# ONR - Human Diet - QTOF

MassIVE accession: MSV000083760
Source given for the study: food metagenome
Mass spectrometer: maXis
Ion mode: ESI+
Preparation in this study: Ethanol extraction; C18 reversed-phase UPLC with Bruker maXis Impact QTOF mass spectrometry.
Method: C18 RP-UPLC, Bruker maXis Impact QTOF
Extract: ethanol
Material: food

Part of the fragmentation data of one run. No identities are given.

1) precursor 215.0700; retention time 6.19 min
84.9597 / 223; 90.9026 / 274; 111.0369 / 144; 113.0173 / 118; 131.9279 / 197; 133.9259 / 128; 149.9400 / 146; 156.0777 / 109; 162.0933 / 112; 184.1103 / 999; 185.1123 / 122; 212.1076 / 838; 213.1076 / 178

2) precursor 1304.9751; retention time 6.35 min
681.9481 / 38; 683.9490 / 248; 684.9622 / 48; 685.9411 / 68; 701.9612 / 999; 702.9664 / 148; 703.9612 / 387; 704.9612 / 41; 711.9552 / 167; 713.9567 / 93; 1304.9753 / 184

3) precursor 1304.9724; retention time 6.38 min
683.9609 / 194; 685.9444 / 46; 701.9575 / 999; 702.9681 / 176; 703.9599 / 484; 704.9510 / 75; 711.9595 / 183; 713.9484 / 86; 1304.9705 / 227

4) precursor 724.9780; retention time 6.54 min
582.0181 / 109; 602.0082 / 57; 637.9496 / 48; 681.9512 / 132; 683.9529 / 340; 684.9500 / 48; 685.9616 / 86; 701.9601 / 999; 702.9617 / 162; 703.9580 / 598; 704.9661 / 97; 711.9577 / 353; 712.9584 / 95; 713.9493 / 119; 724.9834 / 100

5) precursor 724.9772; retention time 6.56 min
121.9593 / 53; 582.0309 / 68; 622.0317 / 36; 637.9472 / 45; 681.9537 / 121; 683.9501 / 190; 685.9575 / 85; 701.8755 / 43; 701.9604 / 999; 702.9639 / 152; 703.9601 / 615; 704.9647 / 84; 711.9514 / 202; 712.9584 / 56; 713.9509 / 93; 714.9620 / 49; 724.9764 / 107

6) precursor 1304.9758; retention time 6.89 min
226.9552 / 57; 663.9691 / 47; 681.9443 / 73; 683.9466 / 294; 685.9534 / 107; 701.9619 / 999; 702.9632 / 149; 703.9614 / 523; 704.9597 / 99; 711.9611 / 169; 713.9604 / 114; 1304.9769 / 253

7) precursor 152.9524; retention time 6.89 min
66.9336 / 574; 86.9418 / 405; 96.0805 / 999

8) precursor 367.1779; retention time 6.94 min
178.9636 / 277; 180.9807 / 230; 182.9581 / 167; 194.9597 / 95; 196.9745 / 548; 197.9741 / 121; 198.9551 / 92; 198.9904 / 194; 200.9695 / 222; 212.9694 / 157; 214.9854 / 999; 215.9846 / 127; 216.9781 / 137; 218.9780 / 76; 230.9812 / 304; 232.9960 / 144; 234.9762 / 88; 248.9907 / 101

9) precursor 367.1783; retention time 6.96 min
178.9639 / 351; 180.9777 / 175; 182.9580 / 155; 194.9583 / 116; 196.9752 / 560; 198.9584 / 113; 198.9891 / 208; 200.9688 / 219; 212.9723 / 115; 214.9861 / 999; 215.9836 / 145; 216.9776 / 164; 218.9766 / 69; 230.9805 / 257; 231.9798 / 53; 232.9961 / 163; 234.9762 / 127; 248.9933 / 102

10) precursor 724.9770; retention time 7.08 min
582.0193 / 145; 602.0228 / 66; 647.9376 / 44; 663.9390 / 61; 681.9559 / 93; 683.9518 / 209; 685.9477 / 196; 701.8907 / 77; 701.9598 / 999; 702.9609 / 156; 703.9562 / 541; 704.9523 / 69; 711.9542 / 249; 713.9524 / 162

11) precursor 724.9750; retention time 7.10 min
562.0189 / 55; 582.0120 / 87; 602.0168 / 68; 602.0446 / 94; 663.9525 / 57; 681.9485 / 150; 683.9546 / 212; 685.9688 / 64; 701.9654 / 999; 702.9611 / 135; 703.9601 / 484; 704.9611 / 109; 711.9562 / 197; 712.9609 / 87; 713.9532 / 155; 724.9708 / 53

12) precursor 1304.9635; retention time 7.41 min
681.9576 / 54; 683.9503 / 213; 685.9458 / 75; 701.9606 / 999; 702.9586 / 144; 703.9612 / 484; 711.9571 / 207; 713.9595 / 75; 1304.9675 / 279

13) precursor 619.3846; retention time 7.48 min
289.9431 / 61; 290.9254 / 39; 331.9544 / 106; 351.9619 / 72; 352.9439 / 36; 353.9598 / 45; 373.9645 / 41; 393.9708 / 179; 413.9768 / 115; 415.9729 / 95; 416.9536 / 34; 455.9886 / 163; 457.9829 / 62; 475.9926 / 195; 477.9901 / 320; 540.0060 / 999; 541.0063 / 80; 558.0175 / 334

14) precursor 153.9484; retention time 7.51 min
66.9337 / 396; 68.9338 / 494; 84.9573 / 432; 96.0797 / 406; 98.0852 / 510; 112.9213 / 510; 125.1089 / 999

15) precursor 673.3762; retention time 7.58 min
529.2607 / 13; 673.3763 / 999

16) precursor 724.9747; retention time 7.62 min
560.9943 / 70; 582.0154 / 81; 663.9431 / 53; 681.9592 / 106; 683.9478 / 344; 684.9321 / 56; 685.9559 / 146; 701.9570 / 999; 702.9641 / 191; 703.9577 / 430; 704.9630 / 50; 711.9555 / 267; 712.9527 / 72; 713.9461 / 77; 724.9820 / 51

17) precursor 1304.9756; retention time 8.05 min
140.0690 / 54; 683.9470 / 230; 701.9625 / 999; 702.9619 / 114; 703.9622 / 430; 711.9611 / 146

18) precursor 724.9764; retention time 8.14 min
560.9929 / 53; 582.0170 / 110; 602.0186 / 161; 681.9769 / 102; 683.9528 / 238; 684.9794 / 52; 685.9554 / 96; 701.9603 / 999; 702.9603 / 168; 703.9619 / 424; 711.9547 / 239; 712.9594 / 54; 713.9515 / 126; 724.9769 / 80

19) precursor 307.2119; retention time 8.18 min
118.9979 / 150; 121.0132 / 990; 122.9930 / 117; 123.0083 / 96; 137.0079 / 935; 139.0036 / 97; 139.0211 / 89; 153.0032 / 712; 154.0038 / 91; 154.9991 / 132; 155.0193 / 336; 156.0183 / 102; 171.0142 / 999; 172.0138 / 139; 178.8657 / 84; 205.1077 / 124; 223.1206 / 75; 239.1131 / 117

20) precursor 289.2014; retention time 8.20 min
84.9599 / 51; 97.9671 / 55; 104.9800 / 75; 121.0134 / 888; 122.0132 / 70; 122.9928 / 160; 137.0085 / 911; 138.9860 / 58; 139.0074 / 116; 153.0029 / 999; 155.0175 / 349; 156.0183 / 92; 156.9981 / 152; 171.0128 / 662; 172.0147 / 112; 172.9918 / 56; 190.8756 / 65

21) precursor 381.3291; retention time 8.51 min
111.0376 / 82; 112.0376 / 27; 127.0289 / 79; 129.0485 / 297; 130.0499 / 35; 131.0285 / 53; 145.0424 / 177; 345.2802 / 31; 363.2867 / 27; 363.3200 / 100; 364.3238 / 35; 365.3011 / 55; 381.3297 / 999

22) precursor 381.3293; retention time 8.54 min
77.0056 / 22; 111.0375 / 97; 113.0173 / 30; 115.9610 / 33; 127.0328 / 69; 129.0474 / 275; 130.0480 / 26; 131.0266 / 70; 133.9696 / 20; 145.0423 / 137; 146.0469 / 31; 347.2894 / 23; 348.2815 / 23; 363.3216 / 151; 364.3293 / 45; 365.3004 / 66; 366.2968 / 27; 381.3310 / 999

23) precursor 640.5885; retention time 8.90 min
125.0200 / 44; 255.2315 / 300; 256.2365 / 73; 283.2613 / 999; 284.2653 / 258; 311.2953 / 210; 638.6107 / 55; 640.5876 / 266

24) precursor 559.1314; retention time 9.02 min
73.0463 / 37; 115.9605 / 33; 223.0623 / 43; 224.0659 / 49; 225.0609 / 59; 283.0496 / 31; 287.0051 / 51; 301.0602 / 48; 302.0630 / 40; 355.0706 / 39; 357.0631 / 71; 358.0697 / 40; 559.1312 / 999

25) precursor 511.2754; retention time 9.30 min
224.9521 / 438; 225.9544 / 202; 238.9658 / 527; 239.9694 / 122; 240.9472 / 999; 241.9489 / 197; 242.9614 / 332; 254.9629 / 673; 255.9630 / 116; 256.9777 / 980; 257.9759 / 365; 258.9704 / 209; 260.9748 / 218; 274.9885 / 364; 325.0406 / 252; 327.0521 / 190; 341.0707 / 132; 411.1475 / 126

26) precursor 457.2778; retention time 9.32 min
128.9544 / 26; 457.2761 / 999

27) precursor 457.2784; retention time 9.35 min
107.9662 / 25; 457.2758 / 999

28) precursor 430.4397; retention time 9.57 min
103.9536 / 42; 121.9657 / 103; 123.9647 / 93; 131.9610 / 74; 133.9576 / 40; 144.9818 / 117; 146.9817 / 21; 162.9729 / 32; 164.9810 / 23; 175.9749 / 18; 180.9809 / 20; 193.0034 / 22; 205.0295 / 30; 226.9508 / 26; 287.1780 / 28; 289.1743 / 20; 345.1791 / 22; 430.4420 / 999

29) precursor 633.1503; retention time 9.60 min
223.0650 / 75; 224.0610 / 38; 225.0404 / 70; 267.9976 / 42; 285.0083 / 64; 286.0120 / 38; 287.0069 / 34; 288.0076 / 29; 299.0636 / 40; 301.0599 / 87; 302.0562 / 53; 343.0123 / 34; 355.0712 / 101; 356.0708 / 72; 357.0685 / 163; 358.0683 / 44; 371.1042 / 29; 633.1502 / 999

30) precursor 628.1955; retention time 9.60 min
73.0461 / 153; 223.0637 / 475; 225.0439 / 242; 266.9991 / 171; 269.2481 / 106; 281.0524 / 242; 282.0504 / 102; 285.0109 / 321; 286.0098 / 134; 297.0812 / 138; 299.0622 / 506; 301.0673 / 95; 355.0709 / 999; 356.0714 / 299; 357.0702 / 135; 359.0280 / 155; 371.1003 / 243; 373.0971 / 98

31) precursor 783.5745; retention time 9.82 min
184.0749 / 122; 226.9511 / 110; 301.1523 / 47; 393.2984 / 999; 394.2996 / 193; 395.3047 / 63; 413.2647 / 502; 414.2696 / 212; 781.1807 / 53

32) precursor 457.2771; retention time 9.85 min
80.9462 / 17; 184.8874 / 17; 313.1582 / 25; 457.2773 / 999

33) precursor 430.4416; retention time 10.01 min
90.9755 / 79; 123.9635 / 82; 158.9675 / 96; 184.8893 / 49; 430.4416 / 999

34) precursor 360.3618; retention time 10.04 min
184.8864 / 49; 360.3648 / 999

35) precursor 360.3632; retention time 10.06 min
90.9757 / 54; 107.9681 / 29; 360.3629 / 999

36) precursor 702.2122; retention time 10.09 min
149.0459 / 111; 223.0650 / 370; 224.0641 / 85; 225.0437 / 212; 281.0508 / 122; 285.0083 / 178; 299.0631 / 341; 341.0215 / 127; 355.0700 / 999; 356.0751 / 302; 357.0684 / 178; 359.0290 / 205; 360.0292 / 118; 361.0276 / 94; 371.1003 / 221; 373.0893 / 110; 429.0888 / 274; 445.1192 / 83

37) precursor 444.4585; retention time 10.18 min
122.0328 / 51; 158.9667 / 46; 184.8860 / 55; 444.4556 / 999

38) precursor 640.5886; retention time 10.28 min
106.0869 / 44; 158.9597 / 33; 185.1167 / 29; 255.2336 / 386; 256.2312 / 30; 283.2637 / 999; 284.2669 / 267; 311.2936 / 316; 312.2960 / 120; 354.3323 / 320; 355.3364 / 133; 356.3460 / 56; 372.3520 / 69; 638.6064 / 102; 640.5881 / 340

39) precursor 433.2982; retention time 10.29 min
164.9855 / 414; 179.0012 / 893; 180.9810 / 456; 194.9947 / 999; 195.9955 / 180; 196.9759 / 433; 197.0119 / 719; 198.9891 / 478; 210.9893 / 303; 213.0062 / 650; 214.9873 / 394; 229.0004 / 899; 247.0134 / 245; 249.0772 / 185; 267.0858 / 163; 430.4415 / 456; 431.4424 / 183; 433.2953 / 215

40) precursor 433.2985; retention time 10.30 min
164.9852 / 470; 179.0012 / 999; 180.0008 / 210; 180.9801 / 432; 194.9958 / 859; 195.9948 / 131; 196.9755 / 230; 197.0114 / 613; 198.9912 / 260; 210.9908 / 363; 213.0074 / 611; 214.9862 / 355; 229.0016 / 692; 247.0122 / 140; 249.0794 / 165; 267.0900 / 261; 281.1050 / 126; 433.2980 / 272

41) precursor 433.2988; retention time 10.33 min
164.9846 / 541; 179.0006 / 999; 180.0016 / 142; 180.9792 / 431; 194.9950 / 824; 195.9976 / 144; 196.9760 / 342; 197.0106 / 786; 198.9912 / 342; 210.9915 / 414; 213.0070 / 629; 214.9865 / 483; 229.0018 / 814; 230.0007 / 158; 247.0117 / 188; 267.0883 / 223; 430.4393 / 149; 433.2964 / 162

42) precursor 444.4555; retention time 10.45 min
107.9665 / 73; 184.8889 / 92; 444.4556 / 999

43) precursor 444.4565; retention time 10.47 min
184.8910 / 62; 255.1201 / 54; 444.4562 / 999

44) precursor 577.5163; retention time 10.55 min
107.9640 / 68; 280.2628 / 140; 281.2982 / 52; 282.2792 / 230; 283.2802 / 46; 323.3049 / 63; 324.2895 / 178; 325.1638 / 49; 327.3442 / 54; 574.4249 / 81; 574.4901 / 47; 575.4100 / 133; 577.5147 / 999

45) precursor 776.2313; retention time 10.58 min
223.0625 / 247; 225.0440 / 79; 281.0509 / 163; 285.0106 / 148; 299.0614 / 395; 300.0636 / 86; 341.0199 / 153; 355.0703 / 999; 356.0706 / 305; 357.0693 / 217; 359.0295 / 328; 360.0272 / 101; 361.0257 / 88; 371.1010 / 280; 372.1042 / 105; 415.0372 / 81; 429.0902 / 166; 430.0860 / 105

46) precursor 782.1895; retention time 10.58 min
149.0493 / 44; 223.0642 / 103; 224.0620 / 35; 225.0485 / 33; 285.0110 / 53; 287.0051 / 41; 299.0597 / 98; 300.0625 / 96; 301.0589 / 36; 355.0712 / 114; 356.0724 / 120; 357.0664 / 247; 358.0679 / 96; 373.0989 / 36; 429.0858 / 37; 431.0835 / 61; 432.0908 / 50; 782.1869 / 999

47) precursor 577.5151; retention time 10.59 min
281.2934 / 63; 282.2794 / 41; 325.1573 / 61; 575.4103 / 143; 575.5099 / 68; 577.5162 / 999

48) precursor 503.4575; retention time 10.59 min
107.9665 / 74; 123.0387 / 62; 132.9892 / 76; 140.0695 / 61; 153.0018 / 53; 175.0352 / 85; 184.8914 / 52; 191.0279 / 52; 500.5189 / 385; 501.3072 / 111; 501.3715 / 333; 501.5217 / 248; 503.4538 / 999

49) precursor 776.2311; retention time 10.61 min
149.0438 / 77; 223.0636 / 261; 225.0405 / 85; 266.9997 / 79; 281.0534 / 125; 285.0093 / 226; 297.0825 / 89; 299.0601 / 289; 300.0652 / 90; 301.0565 / 79; 355.0701 / 999; 356.0697 / 399; 357.0648 / 151; 359.0298 / 265; 371.1005 / 306; 372.1028 / 173; 429.0893 / 213; 430.0899 / 181

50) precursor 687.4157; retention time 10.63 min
107.9658 / 39; 137.0577 / 35; 139.0724 / 37; 685.4340 / 370; 685.5175 / 50; 687.4144 / 999

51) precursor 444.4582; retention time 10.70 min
184.8953 / 55; 201.1237 / 50; 209.0766 / 47; 444.4581 / 999

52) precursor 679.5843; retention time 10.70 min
107.9696 / 54; 132.9843 / 48; 209.0791 / 60; 283.2604 / 47; 311.2891 / 49; 393.2234 / 47; 393.2934 / 100; 677.4868 / 108; 679.5831 / 999

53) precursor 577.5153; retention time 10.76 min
90.9776 / 42; 184.8863 / 47; 237.1125 / 28; 282.2833 / 34; 295.2721 / 36; 296.2589 / 47; 310.3088 / 83; 393.3128 / 24; 394.3121 / 24; 575.4113 / 139; 577.5168 / 999

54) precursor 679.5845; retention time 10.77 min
181.0841 / 38; 197.0742 / 47; 311.2980 / 66; 393.3054 / 105; 512.2674 / 46; 605.3729 / 76; 606.3798 / 48; 662.4307 / 62; 677.4330 / 58; 677.4797 / 78; 677.5318 / 58; 679.5881 / 999

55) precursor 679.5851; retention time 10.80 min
123.0420 / 66; 181.0835 / 34; 311.2974 / 43; 393.2982 / 51; 495.2855 / 55; 551.3307 / 36; 662.4518 / 45; 677.4733 / 118; 679.5861 / 999

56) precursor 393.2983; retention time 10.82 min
82.9455 / 41; 97.0601 / 41; 209.0757 / 41; 281.1701 / 83; 393.2970 / 999

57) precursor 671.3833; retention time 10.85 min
107.9666 / 67; 173.0788 / 50; 181.0841 / 53; 197.0804 / 49; 209.0789 / 43; 251.0959 / 39; 311.2944 / 161; 312.3043 / 49; 393.3000 / 54; 668.4512 / 41; 669.3124 / 43; 669.4627 / 97; 669.5415 / 52; 671.3817 / 999

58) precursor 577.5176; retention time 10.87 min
80.9473 / 37; 107.9673 / 87; 123.0399 / 68; 191.0300 / 38; 223.0900 / 39; 237.1137 / 45; 310.3185 / 43; 351.1469 / 40; 574.5007 / 37; 575.2502 / 36; 575.3843 / 156; 577.5151 / 999

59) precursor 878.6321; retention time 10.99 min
115.1143 / 607; 173.1529 / 903; 175.0323 / 718; 185.1329 / 999

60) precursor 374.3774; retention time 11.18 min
103.0138 / 50; 123.0808 / 54; 283.2585 / 52; 374.3785 / 999

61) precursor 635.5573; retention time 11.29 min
181.0842 / 43; 205.0474 / 36; 267.1183 / 43; 283.2642 / 125; 311.2937 / 35; 393.2946 / 70; 633.4105 / 80; 633.4517 / 89; 635.5594 / 999

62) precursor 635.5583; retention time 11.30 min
135.0033 / 23; 205.0450 / 38; 255.2318 / 33; 269.1299 / 27; 283.2625 / 138; 311.2858 / 22; 343.2112 / 22; 345.1313 / 23; 393.2978 / 26; 633.3277 / 37; 633.4461 / 94; 633.5308 / 28; 635.5588 / 999

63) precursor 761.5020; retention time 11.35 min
165.9250 / 66; 175.9514 / 60; 226.9475 / 114; 243.9415 / 58; 393.3024 / 166; 394.2985 / 112; 761.5042 / 999

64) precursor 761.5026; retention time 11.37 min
107.9683 / 70; 226.9477 / 67; 315.1859 / 57; 358.9474 / 46; 393.2971 / 264; 761.5029 / 999

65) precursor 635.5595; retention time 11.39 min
90.9792 / 13; 107.9635 / 11; 121.0656 / 10; 133.0849 / 11; 158.9638 / 12; 175.0343 / 13; 177.0881 / 12; 205.0517 / 10; 255.2319 / 15; 283.2635 / 63; 311.2959 / 21; 312.2993 / 13; 353.1600 / 13; 393.3078 / 15; 394.2966 / 14; 633.4053 / 10; 633.4566 / 27; 635.5597 / 999

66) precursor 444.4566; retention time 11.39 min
90.9753 / 105; 107.9688 / 109; 195.0948 / 46; 221.1190 / 44; 444.4571 / 999

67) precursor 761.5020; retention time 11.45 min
107.9647 / 22; 123.0434 / 23; 158.9640 / 38; 216.9203 / 26; 223.0599 / 21; 283.1590 / 21; 295.1537 / 26; 393.2982 / 94; 394.2963 / 27; 761.5032 / 999

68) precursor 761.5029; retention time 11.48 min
102.1292 / 26; 195.0986 / 27; 226.9545 / 32; 393.2975 / 101; 761.5024 / 999

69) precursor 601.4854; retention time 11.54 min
164.9867 / 152; 179.0005 / 341; 180.9802 / 199; 194.9957 / 500; 196.9790 / 240; 197.0110 / 379; 198.9921 / 172; 210.9927 / 130; 213.0073 / 439; 214.9874 / 215; 229.0013 / 417; 230.0032 / 125; 247.0114 / 180; 249.0784 / 134; 267.0919 / 150; 281.1025 / 177; 599.5398 / 167; 601.4859 / 999

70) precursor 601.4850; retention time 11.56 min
164.9850 / 165; 178.9998 / 540; 179.9996 / 186; 180.9823 / 198; 194.9960 / 470; 197.0133 / 449; 198.0102 / 139; 198.9907 / 171; 210.9920 / 186; 213.0056 / 501; 214.9839 / 229; 228.9996 / 546; 247.0122 / 104; 249.0796 / 94; 267.0886 / 247; 281.1040 / 242; 283.1029 / 92; 601.4875 / 999

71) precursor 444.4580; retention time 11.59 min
107.9660 / 44; 181.0804 / 59; 209.0781 / 43; 444.4584 / 999

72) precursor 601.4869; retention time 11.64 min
164.9842 / 237; 179.0016 / 705; 180.0009 / 110; 180.9807 / 197; 194.9952 / 519; 196.9784 / 150; 197.0113 / 414; 198.0107 / 106; 198.9903 / 192; 210.9921 / 189; 213.0059 / 310; 214.9868 / 221; 229.0020 / 559; 247.0136 / 99; 249.0800 / 92; 267.0883 / 206; 281.1050 / 177; 601.4854 / 999

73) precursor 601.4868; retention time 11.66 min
164.9857 / 139; 179.0007 / 528; 180.9803 / 209; 194.9952 / 405; 195.9938 / 85; 196.9754 / 96; 197.0128 / 392; 198.9890 / 137; 210.9922 / 209; 213.0058 / 255; 214.0078 / 83; 214.9866 / 221; 229.0017 / 529; 247.0121 / 92; 249.0776 / 91; 267.0892 / 161; 281.1044 / 170; 601.4852 / 999

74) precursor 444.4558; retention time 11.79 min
158.9622 / 56; 444.4565 / 999
